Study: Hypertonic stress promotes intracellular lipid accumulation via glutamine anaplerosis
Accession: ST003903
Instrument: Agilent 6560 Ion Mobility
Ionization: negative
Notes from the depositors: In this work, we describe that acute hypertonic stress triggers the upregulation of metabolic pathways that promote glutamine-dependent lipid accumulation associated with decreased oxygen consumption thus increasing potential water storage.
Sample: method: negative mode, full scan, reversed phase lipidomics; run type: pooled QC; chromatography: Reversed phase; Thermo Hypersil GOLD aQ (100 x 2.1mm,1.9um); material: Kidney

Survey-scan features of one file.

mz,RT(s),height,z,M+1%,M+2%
335.0041,901,1.1e4,-,-,-
517.0203,901,1.1e4,-,-,-
241.0078,901,1.1e4,-,-,-
571.0271,901,1.0e4,-,-,-
285.0013,901,1.0e4,-,-,-
343.0042,901,9.8e3,-,-,-
295.0003,901,9.5e3,-,-,-
861.0530,901,9.4e3,-,-,-
327.0030,901,8.7e3,-,-,-
286.9993,902,1.4e4,-,-,-
371.0092,902,1.1e4,-,-,-
821.0485,902,1.1e4,-,-,-
276.9972,902,1.1e4,-,-,-
377.0097,902,1.1e4,-,-,-
257.0024,902,1.0e4,-,-,-
667.0367,902,9.5e3,-,-,-
885.0556,902,8.8e3,-,-,-
945.0599,902,8.1e3,-,-,-
891.0549,902,7.8e3,-,-,-
367.0073,903,1.1e4,-,-,-
345.0063,903,1.1e4,-,-,-
292.9982,903,9.7e3,-,-,-
180.9903,903,8.5e3,-,-,-
305.0051,904,1.0e4,-,-,-
263.0026,904,1.0e4,-,-,-
841.0499,904,8.5e3,-,-,-
796.6187,904,7.7e3,-,-,-
298.9944,905,1.2e4,-,-,-
894.9418,905,9.4e3,-,-,-
770.6057,906,2.3e4,1,52,-
1566.2358,906,2.0e4,1,88,57
808.6106,906,1.6e4,-,-,-
809.6076,906,1.3e4,-,-,-
836.6231,906,1.2e4,-,-,-
810.6004,907,9.8e3,-,-,-
1618.2700,908,2.4e4,1,97,55
676.6247,908,2.2e4,1,63,-
624.5924,909,1.2e4,-,-,-
798.6536,910,1.6e4,-,-,-
691.6806,910,1.5e4,-,-,-
